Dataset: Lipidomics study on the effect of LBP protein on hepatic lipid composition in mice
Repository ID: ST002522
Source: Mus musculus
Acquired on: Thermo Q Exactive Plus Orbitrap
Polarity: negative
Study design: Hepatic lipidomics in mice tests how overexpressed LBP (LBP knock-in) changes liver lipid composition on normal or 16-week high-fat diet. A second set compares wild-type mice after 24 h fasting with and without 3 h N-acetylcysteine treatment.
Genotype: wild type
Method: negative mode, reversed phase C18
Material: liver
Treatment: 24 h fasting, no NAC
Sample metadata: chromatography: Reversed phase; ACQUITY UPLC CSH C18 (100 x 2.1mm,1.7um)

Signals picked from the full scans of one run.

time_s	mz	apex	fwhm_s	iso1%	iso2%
1144	261.813	6.8e4	104	-	-
1145	243.755	7.5e4	88	-	-
1145	267.196	6.0e4	314	-	-
1148	258.819	8.5e4	103	-	-
1148	256.822	7.4e4	103	-	-
1148	207.836	7.3e4	122	-	-
1153	341.270	7.7e4	377	-	-
1156	255.822	1.1e6	120	-	-
1156	297.869	7.5e5	90	7	102
1156	259.816	4.2e5	115	-	-
1156	221.842	2.5e5	125	-	-
1156	261.892	1.3e5	105	-	-
1156	205.839	7.6e4	118	-	-
1156	314.242	5.5e4	326	-	-
1158	219.845	3.8e5	121	-	-
1158	301.863	2.6e5	88	-	-
1158	263.889	8.5e4	108	-	-
1158	216.006	7.8e4	96	-	-
1158	348.879	7.1e4	110	-	-
1158	534.156	6.1e4	60	-	-
1166	399.927	9.2e4	84	-	-
1180	299.002	5.7e4	110	-	-
1187	215.014	1.4e5	18	-	-
1187	401.924	6.8e4	91	-	-
1190	207.139	1.1e5	196	-	-
1190	359.876	9.4e4	117	-	-
1190	206.850	7.3e4	156	-	-
1207	209.849	8.1e4	146	-	-
1208	212.910	1.4e5	181	-	-
1208	212.849	1.2e5	166	-	-
1210	307.898	6.2e4	100	-	-
1211	208.848	5.9e4	156	-	-
1214	407.169	5.8e4	188	-	-
1217	316.909	1.0e5	124	-	-
1217	553.839	8.5e4	132	-	-
1217	384.897	5.9e4	74	-	-
1217	289.890	5.5e4	114	-	-
1218	208.065	5.2e5	146	7	5
1218	357.879	1.8e5	122	-	-
1218	539.787	6.7e4	121	-	-
